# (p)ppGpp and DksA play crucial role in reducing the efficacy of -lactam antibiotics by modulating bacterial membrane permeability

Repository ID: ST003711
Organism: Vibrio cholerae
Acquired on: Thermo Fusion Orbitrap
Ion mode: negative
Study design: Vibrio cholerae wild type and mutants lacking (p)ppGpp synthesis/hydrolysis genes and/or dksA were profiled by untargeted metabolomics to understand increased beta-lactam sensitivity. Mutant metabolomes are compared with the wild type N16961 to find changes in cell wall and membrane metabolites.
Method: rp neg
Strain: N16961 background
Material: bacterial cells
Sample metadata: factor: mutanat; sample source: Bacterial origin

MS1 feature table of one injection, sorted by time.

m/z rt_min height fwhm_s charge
126.9791 6.31 3.0e3 28 -
179.0560 6.31 2.6e3 16 -
356.9245 6.31 2.3e3 12 -
177.9569 6.34 1.6e4 260 -
468.8970 6.34 6.5e3 136 -
385.8738 6.34 4.8e3 64 -
289.9344 6.34 4.8e3 32 -
524.8492 6.34 4.6e3 32 -
233.0044 6.34 3.3e3 25 -
164.0352 6.34 3.0e3 27 -
165.0192 6.37 1.7e4 27 -
112.9991 6.37 1.6e4 59 -
114.9896 6.37 6.8e3 7 -
365.8888 6.37 4.9e3 28 -
147.9700 6.37 4.7e3 135 -
464.8787 6.37 4.5e3 25 -
576.8640 6.37 4.3e3 19 -
222.9495 6.37 4.3e3 16 -
447.9187 6.37 3.8e3 28 -
172.0979 6.37 3.7e3 41 -
142.9924 6.37 3.5e3 16 -
152.9784 6.40 1.9e4 184 -
279.8568 6.40 8.4e3 198 -
272.9806 6.40 3.9e3 35 -
274.9962 6.40 3.8e3 18 -
159.9863 6.40 3.7e3 37 -
501.8244 6.40 2.8e3 30 -
345.8939 6.40 2.8e3 11 -
511.7924 6.43 3.8e3 23 -
269.8452 6.43 3.7e3 41 -
424.8184 6.43 3.6e3 11 -
218.9635 6.43 3.5e3 11 -
146.9828 6.43 3.3e3 12 -
213.9151 6.43 3.1e3 23 -
233.8611 6.43 2.7e3 11 -
135.0310 6.46 3.7e3 23 -
432.8655 6.46 3.3e3 21 -
342.8968 6.46 3.2e3 28 -
122.8940 6.46 2.7e3 12 -
508.8768 6.48 4.8e3 55 -
179.0349 6.48 4.2e3 32 -
387.8765 6.48 4.0e3 21 -
174.8284 6.48 3.7e3 25 -
292.9868 6.48 3.4e3 12 -
236.9993 6.48 2.7e3 25 -
850.0878 6.51 7.2e3 7 -
433.8369 6.51 4.2e3 30 -
388.8740 6.51 3.8e3 9 -
115.0147 6.51 3.2e3 18 -
263.9557 6.51 3.1e3 14 -
299.0162 6.51 3.1e3 18 -
303.8962 6.54 3.9e3 51 -
271.9295 6.54 3.7e3 32 -
159.9818 6.54 3.5e3 34 -
644.8513 6.54 3.3e3 19 -
151.0399 6.54 2.9e3 21 -
91.0142 6.57 1.5e4 34 -
114.9896 6.57 8.6e3 25 -
307.8959 6.57 5.5e3 48 -
622.8785 6.57 3.4e3 14 -
532.8666 6.57 3.3e3 9 -
126.0307 6.57 3.0e3 11 -
222.9496 6.60 6.1e3 19 -
127.8701 6.60 4.7e3 44 -
224.9089 6.60 4.3e3 58 -
553.8747 6.60 3.4e3 50 -
385.8738 6.60 3.3e3 23 -
107.9936 6.60 3.1e3 18 -
230.9560 6.63 2.1e4 216 -
136.8629 6.63 5.3e3 12 -
598.8542 6.63 5.3e3 34 -
456.8617 6.66 4.8e3 80 -
200.9981 6.66 4.1e3 32 -
169.0869 6.66 3.8e3 46 -
199.0976 6.69 6.0e3 101 -
149.0242 6.69 5.0e3 112 -
536.8844 6.69 4.9e3 74 -
365.8494 6.69 4.0e3 37 -
130.9574 6.69 3.5e3 21 -
216.8803 6.69 3.5e3 27 -
163.9287 6.69 3.4e3 44 -
338.9892 6.69 3.1e3 16 -
385.9392 6.69 2.8e3 12 -
198.9316 6.69 2.6e3 14 -
90.9953 6.72 1.0e4 28 -
528.8433 6.72 4.2e3 55 -
566.9034 6.72 4.0e3 19 -
325.9014 6.72 4.0e3 27 -
218.9824 6.72 3.2e3 9 -
213.9151 6.72 2.8e3 14 -
159.0662 6.75 2.0e4 28 -
320.9038 6.75 4.2e3 25 -
475.8375 6.75 3.7e3 53 -
68.9955 6.75 3.2e3 32 -
136.8627 6.78 5.8e3 12 -
217.9525 6.78 4.3e3 30 -
222.9494 6.78 4.1e3 19 -
461.8816 6.78 4.0e3 9 -
143.1076 6.78 3.8e3 39 -
339.8777 6.78 3.5e3 14 -
76.9878 6.78 3.4e3 14 -
543.8251 6.78 3.3e3 28 -
299.9239 6.78 3.2e3 12 -
235.9088 6.78 3.0e3 27 -
155.0349 6.78 2.6e3 21 -
225.9267 6.81 9.2e3 129 -
444.8913 6.81 4.0e3 35 -
321.9045 6.81 3.7e3 46 -
377.0057 6.81 3.7e3 25 -
401.8527 6.84 4.4e3 83 -
164.0352 6.84 3.3e3 19 -
280.9385 6.87 6.6e3 97 -
239.9876 6.87 5.0e3 23 -
511.7923 6.87 4.6e3 21 -
174.8285 6.87 4.4e3 25 -
269.2125 6.87 4.1e3 27 -
132.0301 6.87 3.1e3 14 -
429.8599 6.87 3.0e3 9 -
230.9001 6.90 4.4e3 67 -
127.0013 6.90 3.6e3 80 -
193.0094 6.90 3.2e3 19 -
114.9896 6.93 8.2e3 16 -
485.8873 6.93 5.4e3 158 -
195.8552 6.93 5.1e3 227 -
163.9413 6.93 4.2e3 28 -
198.9364 6.93 3.9e3 23 -
88.9879 6.93 3.4e3 48 -
588.8256 6.93 2.8e3 18 -
168.8362 6.96 1.1e4 184 -
136.8630 6.96 7.3e3 23 -
146.9875 6.96 5.6e3 35 -
193.9519 6.96 4.8e3 30 -
222.9503 6.96 4.6e3 7 -
98.9389 6.96 4.1e3 14 -
299.0161 6.96 3.9e3 11 -
366.8751 6.96 3.0e3 21 -
219.9516 6.99 7.3e3 112 -
172.8320 6.99 5.8e3 87 -
237.9305 6.99 4.3e3 16 -
218.9635 6.99 3.9e3 18 -
131.9799 6.99 3.9e3 14 -
90.9523 6.99 3.6e3 28 -
91.0548 6.99 3.3e3 11 -
185.9112 7.02 4.7e3 42 -
438.8740 7.02 4.7e3 92 -
544.8621 7.02 4.4e3 87 -
289.9344 7.02 4.2e3 64 -
233.8612 7.02 3.2e3 25 -
212.9792 7.05 1.1e4 28 -
492.8990 7.05 4.0e3 25 -
149.0030 7.05 3.4e3 18 -
91.0123 7.07 7.7e3 57 -
428.8717 7.07 5.0e3 27 -
234.9119 7.07 4.8e3 71 -
126.8808 7.07 4.4e3 50 -
383.8653 7.07 4.3e3 30 -
640.8399 7.07 4.0e3 11 -
617.2263 7.07 3.8e3 74 -
525.8670 7.07 3.3e3 23 -
604.8724 7.07 3.1e3 19 -
154.0144 7.10 1.3e4 32 -
256.8934 7.10 5.0e3 18 -
124.0402 7.10 4.6e3 53 -
457.8798 7.10 4.4e3 41 -
456.8788 7.10 4.1e3 11 -
102.9334 7.10 3.9e3 9 -
524.8662 7.10 3.5e3 51 -
148.9701 7.13 2.1e4 193 -
165.0192 7.13 1.6e4 27 -
520.8376 7.13 3.0e3 27 -
114.9896 7.16 7.4e3 12 -
598.8544 7.16 6.2e3 80 -
413.8815 7.16 5.0e3 90 -
435.9062 7.16 4.8e3 71 -
622.8784 7.16 3.9e3 21 -
218.9344 7.16 3.7e3 14 -
139.0399 7.16 3.5e3 18 -
379.9221 7.16 3.5e3 18 -
207.0122 7.19 1.4e4 12 -
381.8682 7.19 4.9e3 60 -
666.8423 7.19 4.0e3 21 -
150.9467 7.19 3.9e3 62 -
342.8967 7.19 3.2e3 28 -
151.0400 7.19 3.2e3 18 -
112.9708 7.19 2.8e3 12 -
547.8569 7.22 6.1e3 74 -
392.8685 7.22 4.9e3 28 -
592.8366 7.22 4.6e3 12 -
101.9408 7.22 3.3e3 23 -
239.9876 7.25 3.3e3 9 -
167.0349 7.28 8.1e3 16 -
174.8288 7.28 5.4e3 27 -
182.8966 7.28 4.6e3 44 -
389.8924 7.28 3.5e3 25 -
437.8486 7.28 3.0e3 18 -
159.9862 7.28 2.9e3 11 -
184.9503 7.28 2.9e3 23 -
91.0143 7.31 1.8e4 43 -
112.9991 7.31 1.5e4 121 -
159.1025 7.31 5.7e3 136 -
91.2347 7.31 5.1e3 16 -
284.9248 7.31 5.0e3 48 -
492.8991 7.31 4.8e3 28 -
236.9266 7.31 4.1e3 27 -
464.8788 7.31 4.0e3 62 -
135.0311 7.31 3.8e3 25 -
718.8561 7.31 3.7e3 14 -
212.9792 7.34 1.0e4 60 -
119.9074 7.34 4.4e3 16 -
235.9086 7.34 3.8e3 21 -
198.9316 7.37 4.7e3 32 -
162.9398 7.37 4.5e3 197 -
179.9362 7.37 3.9e3 9 -
400.9096 7.40 9.1e3 119 -
178.9937 7.40 5.4e3 32 -
155.0712 7.43 5.3e3 39 -
126.9791 7.43 4.6e3 58 -
127.0011 7.43 4.5e3 21 -
386.8623 7.43 4.1e3 12 -
330.8710 7.43 4.1e3 16 -
100.0038 7.43 4.0e3 19 -
644.8513 7.43 4.0e3 62 -
156.9296 7.43 4.0e3 32 -
433.8368 7.43 3.8e3 27 -
144.9432 7.43 3.0e3 18 -
264.9346 7.46 7.9e3 193 -
367.9187 7.46 7.8e3 83 -
222.9504 7.46 4.6e3 32 -
303.8963 7.46 3.6e3 12 -
596.1657 7.49 3.8e3 12 -
387.1147 7.52 7.2e3 103 -
417.8998 7.52 6.6e3 14 -
536.8844 7.52 6.3e3 27 -
91.2349 7.52 4.8e3 11 -
615.8445 7.52 3.9e3 14 -
191.8550 7.52 3.3e3 14 -
253.9188 7.55 3.6e3 11 -
166.9243 7.58 1.1e4 165 -
179.0350 7.58 9.2e3 23 -
553.8749 7.58 5.6e3 34 -
387.8769 7.58 5.4e3 39 -
91.0115 7.61 1.2e4 104 -
123.0279 7.61 3.5e3 21 -
204.9567 7.64 9.9e3 161 -
200.9979 7.64 7.7e3 21 -
548.8739 7.64 5.4e3 115 -
283.0212 7.64 4.3e3 16 -
646.8568 7.64 4.0e3 34 -
126.8808 7.64 3.9e3 9 -
181.9764 7.64 3.2e3 14 -
622.8782 7.64 3.0e3 11 -
385.9391 7.67 5.1e3 19 -
193.0353 7.67 4.1e3 19 -
248.8872 7.67 3.8e3 23 -
456.8613 7.67 3.8e3 11 -
247.8903 7.67 3.4e3 16 -
178.9489 7.69 9.1e3 222 -
233.8612 7.69 4.2e3 41 -
239.9875 7.69 3.9e3 12 -
616.8610 7.69 3.2e3 11 -
233.0018 7.72 8.0e3 23 -
413.8817 7.72 5.1e3 28 -
126.9791 7.72 5.0e3 16 -
438.8742 7.72 4.7e3 27 -
673.8759 7.72 4.2e3 12 -
339.8780 7.72 3.9e3 7 -
105.0192 7.72 3.9e3 9 -
127.0014 7.72 3.5e3 14 -
197.0820 7.72 3.4e3 11 -
525.8670 7.75 4.9e3 12 -
143.1076 7.75 4.5e3 14 -
402.8701 7.75 4.1e3 39 -
90.9928 7.78 1.7e4 50 -
228.9941 7.78 1.3e4 55 -
163.0399 7.78 6.9e3 67 -
245.9844 7.78 6.7e3 51 -
192.9589 7.78 6.6e3 174 -
401.8526 7.78 5.3e3 53 -
229.0105 7.78 5.2e3 16 -
290.9712 7.78 5.0e3 18 -
299.9312 7.78 4.9e3 21 -
289.8857 7.78 4.4e3 23 -
146.9439 7.78 4.1e3 158 -
428.8717 7.78 3.3e3 41 -
199.0434 7.81 8.9e3 9 -
530.8667 7.81 6.9e3 69 -
536.8844 7.81 5.2e3 16 -
347.1350 7.81 4.9e3 7 -
457.8798 7.81 4.6e3 21 -
188.9331 7.81 4.5e3 27 -
157.0869 7.84 1.2e4 32 -
282.9410 7.84 1.1e4 167 -
479.8692 7.84 6.7e3 90 -
299.0162 7.84 6.3e3 57 -
176.9603 7.84 6.2e3 223 -
200.9195 7.84 5.3e3 14 -
196.9843 7.87 1.2e4 35 -
188.9981 7.87 1.2e4 73 -
138.0195 7.87 1.1e4 35 -
304.9141 7.87 1.0e4 99 -
349.9123 7.87 7.8e3 119 -
252.9942 7.87 3.6e3 18 -
286.9963 7.90 2.2e4 57 -
317.8925 7.90 9.0e3 103 -
576.8640 7.90 7.7e3 82 -
127.0763 7.90 6.7e3 16 -
261.0000 7.90 4.9e3 14 -
186.9823 7.90 4.0e3 14 -
271.0213 7.90 3.9e3 19 -
208.9366 7.93 1.6e4 213 -
168.0301 7.93 1.1e4 14 -
224.9793 7.93 7.0e3 35 -
554.8909 7.93 6.4e3 163 -
402.9849 7.93 4.7e3 18 -
149.0030 7.93 4.0e3 28 -
199.0000 7.96 1.5e4 28 -
191.0137 7.96 8.8e3 78 -
169.0081 7.96 5.3e3 28 -
272.9123 7.96 5.1e3 104 -
232.9351 7.96 3.6e3 12 -
231.9436 7.99 1.7e4 255 -
242.9898 7.99 7.9e3 50 -
310.9963 7.99 5.5e3 18 -
199.0976 7.99 4.7e3 46 -
207.0050 8.02 1.3e4 92 -
285.0006 8.02 1.1e4 64 -
162.9987 8.02 9.7e3 152 -
344.9115 8.02 7.4e3 105 -
178.9937 8.02 5.8e3 37 -
343.9790 8.02 5.1e3 57 -
128.9495 8.02 4.3e3 14 -
357.9945 8.02 4.0e3 14 -
663.8469 8.02 3.8e3 9 -
223.0200 8.05 2.1e4 25 -
216.9930 8.05 1.7e4 12 -
418.9160 8.05 1.6e4 144 -
147.9628 8.05 1.2e4 227 -
385.8801 8.05 9.8e3 108 -
595.8596 8.05 8.8e3 53 -
224.9992 8.05 8.0e3 69 -
152.9968 8.08 1.7e4 11 -
236.9793 8.08 1.5e4 46 -
221.0043 8.08 1.3e4 64 -
230.9876 8.08 1.3e4 18 -
173.0031 8.08 1.3e4 28 -
181.9174 8.08 9.4e3 199 -
193.0093 8.08 9.1e3 53 -
324.0125 8.08 7.1e3 46 -
200.9196 8.08 5.5e3 14 -
461.8814 8.08 5.4e3 51 -
236.9993 8.08 5.2e3 66 -
251.0150 8.08 4.2e3 16 -
153.0556 8.11 1.8e4 7 -
197.0455 8.11 1.5e4 7 -
172.8301 8.11 1.0e4 147 -
257.0055 8.11 8.5e3 57 -
213.0156 8.11 7.3e3 34 -
205.0294 8.11 6.6e3 44 -
260.9804 8.11 6.2e3 14 -
249.9050 8.11 5.9e3 81 -
325.9884 8.11 5.0e3 23 -
211.0000 8.14 2.4e4 74 -
261.1345 8.14 2.1e4 7 -
170.8332 8.14 1.7e4 330 -
254.9899 8.14 1.0e4 69 -
142.9924 8.14 7.5e3 71 -
424.9115 8.14 5.8e3 18 -
212.9982 8.14 5.7e3 27 -
183.0064 8.14 5.5e3 25 -
146.9872 8.14 5.2e3 11 -
372.9940 8.14 4.9e3 18 -
290.9712 8.14 4.8e3 12 -
127.0011 8.14 4.0e3 9 -
294.9821 8.17 2.1e4 9 -
301.0120 8.17 1.4e4 75 -
260.0046 8.17 8.1e3 46 -
480.8864 8.17 6.9e3 60 -
159.1025 8.17 6.5e3 37 -
456.8616 8.17 5.3e3 19 -
320.8865 8.17 5.2e3 12 -
336.0126 8.17 4.9e3 12 -
411.8814 8.20 1.1e4 268 -
412.8990 8.20 9.1e3 129 -
343.0026 8.20 5.7e3 18 -
361.9695 8.20 5.7e3 14 -
292.0064 8.23 1.1e4 69 -
317.0069 8.23 1.1e4 80 -
289.0120 8.23 9.9e3 64 -
321.9970 8.23 7.3e3 35 -
164.0352 8.23 7.2e3 7 -
276.9241 8.23 6.9e3 113 -
337.0130 8.23 5.4e3 18 -
385.9391 8.23 5.1e3 28 -
644.8515 8.23 5.0e3 11 -
340.8996 8.26 1.0e4 135 -
599.8712 8.26 1.0e4 66 -
332.9222 8.26 9.7e3 120 -
302.9912 8.26 8.6e3 57 -
198.9226 8.26 8.5e3 78 -
667.8589 8.26 6.1e3 92 -
